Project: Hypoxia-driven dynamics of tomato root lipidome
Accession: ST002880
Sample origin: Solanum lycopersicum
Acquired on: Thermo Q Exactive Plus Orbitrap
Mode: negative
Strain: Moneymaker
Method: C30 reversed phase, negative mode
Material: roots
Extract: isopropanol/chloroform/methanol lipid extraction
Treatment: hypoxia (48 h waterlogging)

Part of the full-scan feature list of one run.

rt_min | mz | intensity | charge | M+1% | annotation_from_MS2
8.97 | 383.1897 | 7.3e5 | 1 | 28 |
8.99 | 134.8934 | 1.3e6 | - | - |
8.99 | 149.9358 | 1.0e6 | - | - |
8.99 | 114.9327 | 7.8e5 | - | - |
9.10 | 113.9249 | 1.2e6 | - | - |
9.18 | 624.4250 | 7.2e5 | 1 | 42 |
9.39 | 794.4984 | 1.8e6 | 1 | 50 | PC 34:6, C42H72NO8P [M+HCOO]-
9.42 | 736.4928 | 1.0e6 | 1 | 45 | C41H72NO8P [M-H]-
9.44 | 536.3723 | 3.8e6 | 1 | 28 |
9.52 | 409.3114 | 5.1e6 | 1 | 31 |
9.55 | 118.9230 | 1.0e6 | - | - |
9.63 | 114.9327 | 7.4e5 | - | - |
9.71 | 706.4458 | 1.0e6 | 1 | 40 | PE 34:6, C39H66NO8P [M-H]-
9.90 | 114.9327 | 7.8e5 | - | - |
9.95 | 115.9194 | 3.0e7 | 1 | 0 |
9.95 | 116.9272 | 1.6e7 | 1 | 0 |
9.95 | 100.9322 | 7.3e6 | - | - |
9.95 | 133.9224 | 1.1e6 | - | - |
9.95 | 149.9358 | 1.0e6 | - | - |
10.00 | 117.9350 | 1.6e6 | - | - |
10.00 | 113.9249 | 1.4e6 | - | - |
10.00 | 101.9323 | 8.9e5 | 1 | 8 |
10.00 | 134.8934 | 8.3e5 | - | - |
10.05 | 118.9231 | 1.2e6 | - | - |
10.24 | 822.5296 | 5.8e6 | 1 | 49 | PC 36:6, C44H76NO8P [M+HCOO]-
10.30 | 855.5033 | 1.2e6 | 1 | 54 | PI 36:5, C45H77O13P [M-H]-
10.32 | 981.5796 | 2.7e6 | 1 | 56 |
10.35 | 100.9322 | 5.6e6 | - | - |
10.35 | 113.9249 | 1.1e6 | - | - |
10.40 | 738.5085 | 2.0e6 | 1 | 50 |
10.46 | 258.9008 | 2.8e6 | - | - |
10.46 | 550.3881 | 1.1e6 | 1 | 32 | LPE 23:0, C28H58NO7P [M-H]-
10.46 | 134.8934 | 8.1e5 | - | - |
10.59 | 100.9322 | 6.4e6 | - | - |
10.59 | 113.9249 | 1.3e6 | - | - |
10.62 | 734.4773 | 3.9e6 | 1 | 49 | PE 36:6, C41H70NO8P [M-H]-
10.64 | 355.3220 | 2.4e6 | 1 | 23 |
10.75 | 200.8583 | 1.7e6 | - | - |
10.80 | 114.9328 | 7.6e5 | - | - |
10.83 | 118.9229 | 1.2e6 | - | - |
10.86 | 113.9249 | 1.3e6 | - | - |
10.99 | 798.5297 | 9.9e5 | 1 | 54 |
11.02 | 113.9249 | 1.3e6 | - | - |
11.04 | 100.9322 | 6.6e6 | - | - |
11.04 | 101.9323 | 8.7e5 | - | - |
11.36 | 786.5296 | 8.4e5 | 1 | 51 |
11.38 | 824.5452 | 1.7e7 | 1 | 49 | PC 36:5, C44H78NO8P [M+HCOO]-
11.42 | 831.5033 | 4.7e6 | 1 | 47 | PI 34:3, C43H77O13P [M-H]-
11.44 | 877.2159 | 1.9e6 | 1 | 83 |
11.44 | 857.5189 | 9.6e5 | 1 | 50 |
11.47 | 819.5278 | 3.0e6 | 1 | 53 |
11.49 | 983.5952 | 1.0e6 | 1 | 48 |
11.55 | 693.4504 | 1.8e6 | 1 | 42 | PA 36:5, C39H67O8P [M-H]-
11.58 | 564.4036 | 2.9e6 | 1 | 30 |
11.58 | 808.5139 | 1.9e6 | 1 | 50 |
11.60 | 258.9008 | 1.6e6 | - | - |
11.60 | 212.9104 | 1.5e6 | - | - |
11.60 | 133.9224 | 7.7e5 | - | - |
11.63 | 100.9322 | 5.6e6 | - | - |
11.63 | 113.9249 | 1.1e6 | - | - |
11.84 | 736.4927 | 1.7e7 | 1 | 45 | PE 36:5, C41H72NO8P [M-H]-
11.84 | 339.2330 | 1.1e6 | 1 | 26 |
11.92 | 743.4874 | 2.3e6 | 1 | 37 | PG 34:3, C40H73O10P [M-H]-
11.95 | 766.5031 | 8.9e5 | 1 | 54 |
11.98 | 100.9322 | 5.8e6 | - | - |
11.98 | 133.9224 | 8.8e5 | - | - |
12.06 | 101.9323 | 7.8e5 | - | - |
12.11 | 845.5189 | 1.7e6 | 1 | 48 | PI 35:3, C44H79O13P [M-H]-
12.11 | 156.9800 | 1.6e6 | 1 | 4 |
12.11 | 113.9249 | 1.2e6 | - | - |
12.14 | 158.9745 | 3.2e7 | 1 | 3 |
12.14 | 758.5427 | 1.9e7 | 1 | 44 | C41H76NO11-
12.14 | 872.5201 | 4.4e6 | 1 | 59 |
12.14 | 159.9746 | 3.6e6 | - | - |
12.14 | 712.5351 | 1.1e6 | 1 | 44 |
12.14 | 826.5303 | 9.6e5 | 1 | 52 |
12.16 | 101.9323 | 8.2e5 | - | - |
12.22 | 115.9194 | 2.5e7 | - | - |
12.22 | 116.9196 | 2.9e6 | 1 | 8 |
12.22 | 133.9224 | 9.4e5 | - | - |
12.24 | 116.9272 | 1.4e7 | - | - |
12.24 | 117.9273 | 1.6e6 | 1 | 9 |
12.24 | 113.9249 | 1.3e6 | - | - |
12.24 | 686.4770 | 7.2e5 | 1 | 46 |
12.30 | 117.9350 | 1.5e6 | - | - |
12.32 | 144.9223 | 1.4e7 | - | - |
12.32 | 212.9104 | 2.1e6 | - | - |
12.32 | 200.8583 | 1.5e6 | - | - |
12.32 | 118.9231 | 1.0e6 | - | - |
12.35 | 258.9008 | 2.5e6 | - | - |
12.35 | 145.9225 | 1.6e6 | 1 | 11 |
12.35 | 133.9224 | 9.0e5 | 1 | 12 |
12.35 | 117.9178 | 7.9e5 | - | - |
12.35 | 114.9327 | 7.3e5 | - | - |
12.35 | 142.9279 | 7.2e5 | - | - |
12.40 | 149.9358 | 9.5e5 | - | - |
12.53 | 149.9358 | 7.3e5 | - | - |
12.61 | 788.5453 | 1.3e6 | - | - | PC 33:2, C41H78NO8P [M+HCOO]-
12.66 | 826.5608 | 1.8e7 | 1 | 50 |
12.66 | 833.5189 | 6.4e6 | 1 | 50 | PI 34:2, C43H79O13P [M-H]-
12.67 | 800.5452 | 7.0e6 | 1 | 47 | PC 34:3, C42H78NO8P [M+HCOO]-
12.75 | 821.5429 | 1.7e6 | 1 | 50 |
12.75 | 742.5481 | 7.6e5 | 1 | 45 | C41H76NO10-
12.78 | 810.5297 | 2.8e6 | 1 | 50 | C44H78NO10P [M-H]-
12.78 | 959.5951 | 7.4e5 | 1 | 54 |
12.80 | 784.5138 | 9.6e5 | 1 | 54 |
12.80 | 669.4506 | 8.6e5 | 1 | 49 | PA 34:3, C37H67O8P [M-H]-
12.83 | 695.4662 | 1.7e6 | 1 | 46 | PA 36:4, C39H69O8P [M-H]-
12.88 | 772.5584 | 3.4e6 | 1 | 46 | C42H78NO11-
12.88 | 886.5358 | 8.4e5 | 1 | 55 |
12.94 | 788.5452 | 1.2e6 | 1 | 46 | PC 33:2, C41H78NO8P [M+HCOO]-
12.96 | 383.3533 | 4.5e6 | 1 | 26 |
12.96 | 258.9008 | 7.5e5 | - | - |
12.96 | 212.9104 | 7.5e5 | - | - |
13.02 | 951.2347 | 1.9e6 | 1 | 94 |
13.18 | 738.5084 | 2.1e7 | 1 | 47 | PE 36:4, C41H74NO8P [M-H]-
13.18 | 745.5030 | 4.6e6 | 1 | 43 | PG 34:2, C40H75O10P [M-H]-
13.21 | 712.4928 | 7.6e6 | 1 | 43 | PE 34:3, C39H72NO8P [M-H]-
13.23 | 742.5028 | 7.3e5 | 1 | 44 |
13.26 | 782.6384 | 1.7e6 | 1 | 43 |
13.29 | 753.5421 | 9.2e5 | 1 | 42 |
13.33 | 756.5189 | 7.3e5 | 1 | 45 |
13.36 | 840.5764 | 1.5e6 | 1 | 51 |
13.39 | 847.5346 | 3.7e6 | 1 | 48 | PI 35:2, C44H81O13P [M-H]-
13.44 | 814.5610 | 4.1e6 | 1 | 52 | PC 35:3, C43H80NO8P [M+HCOO]-
13.49 | 700.4927 | 1.3e6 | 1 | 45 | PE 33:2, C38H72NO8P [M-H]-
13.57 | 100.9322 | 4.8e6 | - | - |
13.62 | 740.5469 | 4.1e6 | 1 | 43 |
13.65 | 159.9746 | 2.7e6 | - | - |
13.67 | 158.9745 | 2.4e7 | 1 | 3 |
13.67 | 156.9800 | 1.2e6 | - | - |
13.67 | 113.9249 | 1.0e6 | - | - |
13.67 | 133.9224 | 8.5e5 | 1 | 8 |
13.70 | 115.9194 | 2.2e7 | 1 | 0 |
13.70 | 116.9272 | 1.2e7 | 1 | 0 |
13.70 | 144.9223 | 1.2e7 | 1 | 1 |
13.70 | 132.9222 | 7.2e6 | - | - |
13.70 | 258.9008 | 2.1e6 | - | - |
13.70 | 117.9350 | 1.4e6 | - | - |
13.70 | 149.9358 | 9.2e5 | - | - |
13.70 | 101.9323 | 7.6e5 | 1 | 6 |
13.73 | 100.9322 | 5.7e6 | - | - |
13.73 | 212.9104 | 1.9e6 | - | - |
13.73 | 145.9225 | 1.4e6 | 1 | 10 |
13.73 | 200.8583 | 1.1e6 | - | - |
13.76 | 116.9196 | 2.6e6 | 1 | 7 |
13.78 | 759.5187 | 1.6e6 | 1 | 43 | PG 35:2, C41H77O10P [M-H]-
13.78 | 752.5241 | 7.4e5 | 1 | 45 | PE 37:4, C42H76NO8P [M-H]-
13.95 | 726.5086 | 1.5e6 | - | - |
14.02 | 802.5609 | 1.9e7 | 1 | 47 |
14.09 | 688.4925 | 1.0e6 | 1 | 32 |
14.11 | 786.5297 | 2.7e6 | 1 | 42 |
14.11 | 823.5583 | 1.8e6 | 1 | 45 |
14.14 | 961.6110 | 1.5e6 | 1 | 58 |
14.22 | 672.4697 | 7.2e5 | 1 | 24 |
14.25 | 575.5387 | 1.7e7 | 1 | 36 |
14.25 | 828.5766 | 4.2e6 | 1 | 49 |
14.27 | 643.5264 | 2.5e6 | 1 | 38 |
14.27 | 689.5166 | 2.5e6 | 1 | 51 |
14.27 | 574.5327 | 1.0e6 | - | - |
14.33 | 671.4663 | 1.7e6 | - | - | PA 34:2, C37H69O8P [M-H]-
14.36 | 100.9322 | 3.9e6 | - | - |
14.36 | 117.9350 | 9.9e5 | - | - |
14.36 | 258.9009 | 7.4e5 | - | - |
14.38 | 212.9104 | 9.0e5 | - | - |
14.38 | 721.5031 | 8.3e5 | 1 | 40 | PG 32:0, C38H75O10P [M-H]-
14.38 | 113.9249 | 7.7e5 | - | - |
14.41 | 797.6049 | 1.4e6 | 1 | 50 |
14.60 | 714.5084 | 2.5e7 | 1 | 42 | PE 34:2, C39H74NO8P [M-H]-
14.72 | 740.5241 | 1.7e6 | 1 | 49 | PE 36:3, C41H76NO8P [M-H]-
14.79 | 816.5765 | 7.2e6 | 1 | 49 | PC 35:2, C43H82NO8P [M+HCOO]-
14.90 | 828.5766 | 1.5e6 | 1 | 52 |
15.02 | 842.5922 | 1.3e6 | 1 | 48 |
15.05 | 709.5524 | 3.0e6 | 1 | 39 |
15.13 | 133.9224 | 7.3e5 | - | - |
15.18 | 115.9194 | 2.1e7 | 1 | 0 |
15.18 | 100.9322 | 5.1e6 | - | - |
15.18 | 200.8583 | 1.1e6 | - | - |
15.18 | 113.9249 | 9.2e5 | - | - |
15.21 | 258.9009 | 1.8e6 | - | - |
15.23 | 735.5188 | 9.0e5 | 1 | 49 | PG 33:0, C39H77O10P [M-H]-
15.37 | 728.5241 | 9.8e6 | 1 | 44 | PE 35:2, C40H76NO8P [M-H]-
15.47 | 740.5242 | 1.7e6 | 1 | 46 | PE 36:3, C41H76NO8P [M-H]-
15.58 | 411.3846 | 9.1e5 | 1 | 29 |
15.69 | 804.5767 | 3.6e6 | 1 | 45 |
15.74 | 112.9842 | 2.8e7 | - | - |
15.77 | 113.9249 | 8.8e5 | - | - |
15.80 | 133.9224 | 7.1e5 | - | - |
15.88 | 433.3688 | 1.3e7 | 1 | 32 | C28H49O3-
15.88 | 547.3619 | 2.1e6 | 1 | 36 |
15.88 | 593.3518 | 1.1e6 | 1 | 42 |
15.91 | 830.5924 | 1.1e6 | 1 | 58 | PC 36:2, C44H84NO8P [M+HCOO]-
15.96 | 100.9322 | 5.5e6 | - | - |
16.01 | 133.9224 | 9.0e5 | 1 | 10 |
16.04 | 118.9229 | 1.0e6 | - | - |
16.04 | 114.9327 | 7.3e5 | - | - |
16.07 | 115.9194 | 2.3e7 | 1 | 1 |
16.07 | 116.9272 | 1.3e7 | - | - |
16.07 | 132.9223 | 7.4e6 | - | - |
16.07 | 100.9322 | 6.0e6 | - | - |
16.07 | 212.9104 | 2.7e6 | - | - |
16.07 | 116.9196 | 2.6e6 | 1 | 8 |
16.07 | 258.9008 | 2.3e6 | - | - |
16.07 | 200.8583 | 1.4e6 | - | - |
16.07 | 113.9249 | 1.1e6 | - | - |
16.07 | 101.9323 | 7.7e5 | - | - |
16.07 | 134.8934 | 7.2e5 | - | - |
16.09 | 144.9223 | 1.3e7 | 1 | 1 |
16.09 | 117.9350 | 1.6e6 | - | - |
16.09 | 145.9225 | 1.6e6 | 1 | 10 |
16.20 | 716.5242 | 1.3e6 | 1 | 49 | PE 34:1, C39H76NO8P [M-H]-
16.20 | 113.9249 | 9.6e5 | - | - |
16.25 | 742.5398 | 9.9e5 | 1 | 47 |
16.31 | 830.5923 | 5.0e6 | 1 | 47 | PC 36:2, C44H84NO8P [M+HCOO]-
16.36 | 584.5263 | 1.0e6 | 1 | 36 |
16.46 | 818.5925 | 1.8e6 | 1 | 48 |
16.51 | 113.9249 | 9.0e5 | - | - |
16.65 | 258.9009 | 3.0e6 | - | - |
16.65 | 200.8583 | 1.8e6 | - | - |
16.65 | 118.9229 | 8.5e5 | - | - |
16.67 | 158.9745 | 2.4e7 | - | - |
16.67 | 134.8935 | 8.4e5 | - | - |
16.70 | 100.9322 | 5.4e6 | - | - |
16.73 | 113.9249 | 1.1e6 | - | - |
16.73 | 118.9230 | 9.8e5 | - | - |
16.78 | 133.9224 | 8.6e5 | - | - |
16.91 | 742.5399 | 5.1e6 | 1 | 48 |
16.99 | 113.9249 | 1.2e6 | - | - |
17.18 | 133.9224 | 8.3e5 | - | - |
17.31 | 118.9229 | 1.1e6 | - | - |
17.37 | 133.9224 | 8.7e5 | - | - |
17.45 | 117.9350 | 1.9e6 | - | - |
17.55 | 134.8936 | 9.2e5 | - | - |
17.61 | 116.9272 | 1.5e7 | - | - |
17.61 | 100.9322 | 6.3e6 | - | - |
17.61 | 212.9104 | 3.5e6 | - | - |
17.63 | 118.9229 | 1.3e6 | - | - |
17.63 | 134.8934 | 9.8e5 | - | - |
17.69 | 117.9178 | 7.9e5 | - | - |
17.74 | 118.9230 | 1.3e6 | - | - |
17.77 | 134.8934 | 9.0e5 | - | - |
17.82 | 768.5552 | 8.6e5 | 1 | 47 | PE 38:3, C43H80NO8P [M-H]-
18.09 | 113.9249 | 1.3e6 | - | - |
18.14 | 149.9358 | 9.3e5 | - | - |
18.14 | 160.9729 | 7.5e5 | - | - |
18.20 | 134.8934 | 1.3e6 | - | - |
18.25 | 160.9728 | 8.0e5 | - | - |
18.28 | 158.9745 | 2.7e7 | - | - |
18.28 | 159.9746 | 3.0e6 | 1 | 10 |
18.30 | 860.6474 | 8.8e5 | 1 | 50 | C47H90NO12-
18.44 | 133.9224 | 9.4e5 | 1 | 13 |
18.52 | 116.9272 | 1.7e7 | 1 | 0 |
18.52 | 100.9322 | 7.3e6 | - | - |
18.52 | 117.9350 | 1.9e6 | - | - |
18.52 | 145.9225 | 1.7e6 | - | - |
18.52 | 113.9249 | 1.5e6 | - | - |
18.52 | 101.9323 | 8.9e5 | 1 | 7 |
18.52 | 114.9327 | 8.6e5 | - | - |
18.52 | 142.9279 | 8.2e5 | - | - |
18.52 | 117.9178 | 8.1e5 | - | - |
18.54 | 461.4004 | 7.7e5 | 1 | 32 |
18.68 | 858.6234 | 9.2e5 | 1 | 61 | PC 38:2, C46H88NO8P [M+HCOO]-
18.89 | 118.9229 | 1.2e6 | - | - |
18.89 | 134.8934 | 9.9e5 | - | - |
18.89 | 114.9327 | 7.4e5 | - | - |
18.94 | 651.5363 | 2.7e6 | 1 | 50 |
18.97 | 100.9322 | 5.7e6 | - | - |
18.97 | 114.9327 | 7.8e5 | - | - |
19.05 | 134.8934 | 9.5e5 | - | - |
19.08 | 100.9322 | 5.9e6 | - | - |
19.08 | 133.9224 | 9.1e5 | - | - |
19.10 | 101.9323 | 7.7e5 | - | - |
19.29 | 770.5710 | 2.5e6 | 1 | 51 |
19.42 | 117.9350 | 1.9e6 | - | - |
19.53 | 118.9229 | 1.3e6 | - | - |
19.61 | 698.5944 | 8.9e5 | 1 | 41 | C41H80NO7-
19.69 | 842.5920 | 1.1e6 | 1 | 48 | C46H86NO10P [M-H]-
19.72 | 101.9323 | 7.2e5 | - | - |
19.91 | 100.9322 | 5.9e6 | - | - |
19.91 | 117.9350 | 1.8e6 | - | - |
20.09 | 118.9229 | 1.2e6 | - | - |
20.12 | 101.9323 | 7.5e5 | - | - |
20.20 | 796.5866 | 1.6e6 | 1 | 50 | PE 40:3, C45H84NO8P [M-H]-
20.25 | 117.9350 | 1.8e6 | - | - |
20.30 | 100.9322 | 6.4e6 | - | - |
20.36 | 118.9229 | 1.3e6 | - | - |
20.36 | 113.9249 | 1.2e6 | - | - |
20.41 | 101.9323 | 8.4e5 | - | - |
20.44 | 784.5866 | 1.0e6 | 1 | 46 | PE 39:2, C44H84NO8P [M-H]-
20.47 | 116.9196 | 3.3e6 | - | - |
20.47 | 114.9327 | 9.3e5 | - | - |
20.49 | 115.9194 | 2.9e7 | 1 | 0 |
20.49 | 158.9745 | 2.7e7 | 1 | 3 |
20.49 | 116.9272 | 1.9e7 | 1 | 0 |
20.49 | 144.9223 | 1.6e7 | - | - |
20.49 | 132.9222 | 9.3e6 | - | - |
20.49 | 100.9322 | 7.6e6 | - | - |
20.49 | 117.9350 | 2.0e6 | - | - |
20.49 | 156.9800 | 1.4e6 | - | - |
20.49 | 134.8935 | 1.1e6 | - | - |
20.49 | 133.9224 | 1.1e6 | - | - |
20.52 | 682.5995 | 1.4e6 | 1 | 47 |
20.52 | 113.9249 | 1.3e6 | - | - |
20.55 | 543.4784 | 7.7e5 | 1 | 37 |
20.60 | 888.6787 | 1.1e6 | 1 | 61 | C49H94NO12-
20.60 | 134.8935 | 9.3e5 | - | - |
20.65 | 118.9231 | 1.1e6 | - | - |
20.87 | 100.9322 | 5.6e6 | - | - |
20.87 | 133.9224 | 7.8e5 | - | - |
21.00 | 886.6547 | 1.3e6 | 1 | 49 | PC 40:2, C48H92NO8P [M+HCOO]-
21.13 | 133.9224 | 8.5e5 | - | - |
21.16 | 113.9249 | 1.1e6 | - | - |
21.21 | 117.9350 | 1.7e6 | - | - |
21.21 | 118.9229 | 1.3e6 | - | - |
21.21 | 134.8934 | 7.7e5 | - | - |
21.21 | 101.9323 | 7.6e5 | - | - |
21.43 | 114.9327 | 7.3e5 | - | - |
21.48 | 870.6680 | 8.6e5 | 1 | 57 | C49H92NO11-
21.51 | 557.4940 | 3.1e6 | 1 | 42 |
21.59 | 798.6023 | 4.5e6 | 1 | 49 | PE 40:2, C45H86NO8P [M-H]-
21.75 | 118.9230 | 1.2e6 | - | - |
21.80 | 258.9008 | 1.5e6 | - | - |
21.80 | 133.9224 | 7.9e5 | - | - |
21.83 | 113.9249 | 9.8e5 | - | - |
21.88 | 117.9350 | 1.6e6 | - | - |
21.88 | 118.9231 | 9.7e5 | - | - |
21.94 | 870.6233 | 8.3e5 | 1 | 55 | C48H90NO10P [M-H]-
21.96 | 134.8934 | 7.6e5 | - | - |
21.99 | 726.6259 | 1.8e6 | 1 | 56 | C43H84NO7-
22.31 | 369.2185 | 2.2e6 | - | - | C22H29N2O3-
22.31 | 339.2330 | 2.0e6 | - | - |
22.34 | 113.9249 | 9.7e5 | - | - |
22.39 | 118.9229 | 1.0e6 | - | - |
22.45 | 824.6179 | 1.6e6 | 1 | 52 | PE 42:3, C47H88NO8P [M-H]-
22.45 | 113.9249 | 9.5e5 | - | - |
22.45 | 118.9228 | 9.2e5 | - | - |
22.47 | 571.5097 | 1.4e6 | 1 | 42 |
22.55 | 158.9745 | 2.1e7 | - | - |
22.69 | 812.6178 | 3.0e6 | 1 | 50 | PE 41:2, C46H88NO8P [M-H]-
22.79 | 118.9229 | 1.0e6 | - | - |
22.79 | 113.9249 | 9.8e5 | - | - |
22.88 | 710.6309 | 2.6e6 | 1 | 52 | C43H84NO6-
22.88 | 134.8934 | 7.9e5 | - | - |
23.04 | 113.9249 | 9.8e5 | - | - |
23.19 | 914.6861 | 1.3e6 | 1 | 55 | PC 42:2, C50H96NO8P [M+HCOO]-
23.35 | 113.9249 | 8.0e5 | - | - |
23.43 | 158.9745 | 2.0e7 | - | - |
23.43 | 113.9249 | 1.0e6 | - | - |
23.46 | 116.9272 | 1.3e7 | - | - |
23.46 | 117.9350 | 1.5e6 | - | - |
23.46 | 258.9008 | 1.0e6 | - | - |
23.46 | 118.9229 | 9.5e5 | - | - |
23.46 | 133.9224 | 7.3e5 | - | - |
23.64 | 857.6516 | 2.0e6 | 1 | 58 |
23.73 | 831.6362 | 9.6e5 | 1 | 53 |
23.75 | 826.6336 | 5.5e6 | 1 | 52 | PE 42:2, C47H90NO8P [M-H]-
23.84 | 712.6466 | 8.7e5 | 1 | 47 | C43H86NO6-
23.86 | 369.2185 | 2.3e6 | 1 | 26 |
23.86 | 339.2331 | 2.0e6 | 1 | 26 |
23.89 | 159.9746 | 2.2e6 | 1 | 10 |
23.92 | 158.9745 | 1.8e7 | 1 | 3 |
23.92 | 116.9272 | 1.1e7 | - | - |
23.92 | 100.9322 | 4.3e6 | - | - |
23.92 | 156.9800 | 9.2e5 | - | - |
23.94 | 115.9194 | 1.7e7 | 1 | 1 |
23.94 | 132.9222 | 5.4e6 | - | - |
23.94 | 117.9350 | 1.3e6 | - | - |
23.94 | 118.9229 | 8.4e5 | - | - |
23.97 | 116.9196 | 2.0e6 | - | - |
23.97 | 113.9249 | 8.5e5 | - | - |
24.00 | 144.9223 | 8.5e6 | - | - |
24.00 | 100.9322 | 4.1e6 | - | - |
24.03 | 212.9104 | 2.5e6 | - | - |
24.03 | 145.9225 | 9.8e5 | - | - |
24.03 | 226.9782 | 8.7e5 | - | - |
24.03 | 118.9232 | 8.3e5 | - | - |
24.05 | 258.9009 | 7.9e5 | - | - |
24.24 | 871.6673 | 9.5e5 | 1 | 58 |
24.28 | 857.6516 | 2.0e6 | 1 | 59 |
24.29 | 845.6517 | 8.4e5 | 1 | 57 |
24.38 | 100.9322 | 2.8e6 | - | - |
24.57 | 840.6490 | 1.9e6 | 1 | 51 | PE 43:2, C48H92NO8P [M-H]-
24.65 | 158.9745 | 1.3e7 | 1 | 3 |
24.65 | 115.9194 | 1.2e7 | - | - |
24.65 | 144.9223 | 6.0e6 | 1 | 1 |
24.65 | 132.9222 | 4.0e6 | - | - |
24.65 | 339.2331 | 2.3e6 | 1 | 26 |
24.65 | 159.9746 | 1.6e6 | - | - |
24.65 | 116.9196 | 1.4e6 | - | - |
24.65 | 149.9358 | 1.2e6 | - | - |
24.67 | 116.9272 | 8.4e6 | - | - |
24.67 | 100.9322 | 3.1e6 | - | - |
24.67 | 117.9350 | 9.4e5 | - | - |
24.67 | 117.9273 | 9.3e5 | - | - |
24.78 | 871.6674 | 7.7e5 | 1 | 57 |
24.80 | 859.6672 | 3.0e6 | 1 | 57 |
24.94 | 613.5568 | 7.2e5 | 1 | 39 |
24.97 | 100.9322 | 2.4e6 | - | - |
24.97 | 116.9196 | 1.2e6 | 1 | 8 |
25.00 | 144.9223 | 5.0e6 | - | - |
